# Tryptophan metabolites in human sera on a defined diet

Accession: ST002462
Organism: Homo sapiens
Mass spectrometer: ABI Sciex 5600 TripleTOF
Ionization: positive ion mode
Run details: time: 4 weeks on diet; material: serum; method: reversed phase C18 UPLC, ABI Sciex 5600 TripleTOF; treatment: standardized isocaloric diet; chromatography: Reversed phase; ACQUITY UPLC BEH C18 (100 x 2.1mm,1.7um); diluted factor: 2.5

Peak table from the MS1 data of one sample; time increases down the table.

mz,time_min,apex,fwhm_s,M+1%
488.371,14.49,1.7e2,18,-
329.283,14.49,1.2e2,30,-
245.252,14.53,7.7e2,14,23
291.299,14.53,4.2e2,25,-
194.135,14.53,4.0e2,14,-
343.371,14.53,3.4e2,21,-
367.289,14.53,2.5e2,14,-
447.361,14.53,2.2e2,23,-
447.436,14.53,2.1e2,25,-
440.317,14.53,1.9e2,21,-
405.340,14.53,1.5e2,57,-
372.306,14.53,1.3e2,21,-
372.363,14.53,1.2e2,23,-
439.876,14.53,1.1e2,14,-
219.232,14.53,9.8e1,14,-
283.274,14.57,7.7e2,9,-
297.277,14.57,4.4e2,12,-
451.368,14.57,3.7e2,14,-
104.115,14.57,3.6e2,14,-
432.333,14.57,3.5e2,18,-
450.870,14.57,3.0e2,16,-
305.278,14.57,2.0e2,18,-
335.302,14.57,1.7e2,16,-
287.270,14.57,1.6e2,11,-
479.040,14.57,1.5e2,14,-
431.864,14.57,1.5e2,12,-
317.282,14.57,1.4e2,18,-
473.347,14.61,8.9e2,21,-
467.355,14.61,8.8e2,14,-
442.355,14.61,5.1e2,14,37
279.262,14.61,5.0e2,16,-
354.235,14.61,4.8e2,14,-
319.260,14.61,4.5e2,12,-
441.349,14.61,4.3e2,28,-
484.386,14.61,4.2e2,12,48
364.323,14.61,4.1e2,12,-
460.380,14.61,3.7e2,16,-
461.381,14.61,3.6e2,18,-
239.263,14.61,3.2e2,14,-
369.239,14.61,3.0e2,9,-
249.212,14.61,2.7e2,28,-
393.344,14.61,2.6e2,30,-
356.231,14.61,2.5e2,9,-
307.259,14.61,2.2e2,16,-
466.014,14.61,1.8e2,23,-
371.206,14.61,1.8e2,16,-
349.298,14.61,1.7e2,21,-
357.845,14.61,1.3e2,41,-
426.343,14.64,9.0e2,21,-
250.205,14.64,8.3e2,9,-
223.193,14.64,6.9e2,18,-
236.224,14.64,6.7e2,14,-
211.191,14.64,4.9e2,11,-
278.240,14.64,4.5e2,14,-
431.834,14.64,1.9e2,16,-
420.337,14.64,1.8e2,16,-
342.818,14.64,8.6e1,39,-
239.115,14.64,8.0e1,23,-
468.362,14.68,8.5e2,7,-
377.312,14.68,1.7e2,11,-
429.311,14.68,1.6e2,9,-
467.438,14.68,1.5e2,23,-
416.339,14.68,1.1e2,28,-
295.184,14.68,7.5e1,14,-
332.293,14.72,3.4e2,18,-
310.309,14.72,2.9e2,16,-
279.124,14.72,6.9e1,39,-
294.238,14.76,8.2e2,7,-
135.129,14.76,7.4e2,9,-
447.400,14.76,6.3e2,41,30
165.143,14.76,5.3e2,14,-
465.459,14.76,5.1e2,14,-
359.335,14.76,4.8e2,18,-
195.194,14.76,1.3e2,11,-
483.436,14.80,6.8e2,18,-
219.197,14.80,5.4e2,18,-
225.208,14.80,3.8e2,7,-
189.182,14.80,2.5e2,30,-
255.226,14.80,1.3e2,21,-
362.308,14.80,1.2e2,11,-
367.343,14.80,1.2e2,32,-
393.380,14.80,9.6e1,44,-
324.326,14.84,8.7e2,30,29
209.175,14.84,7.1e2,21,-
198.205,14.84,4.6e2,30,-
493.395,14.84,4.0e2,18,-
412.826,14.84,4.0e2,41,-
409.318,14.84,3.9e2,18,41
385.354,14.84,3.4e2,23,-
482.402,14.84,3.3e2,14,-
175.166,14.84,2.6e2,11,-
163.163,14.84,2.3e2,14,-
181.176,14.84,2.2e2,9,-
387.298,14.84,2.1e2,51,-
445.379,14.84,2.0e2,16,-
490.919,14.84,1.6e2,21,-
414.823,14.84,9.8e1,11,-
351.340,14.84,9.8e1,25,-
167.051,14.84,7.0e1,16,-
95.093,14.87,8.8e2,14,-
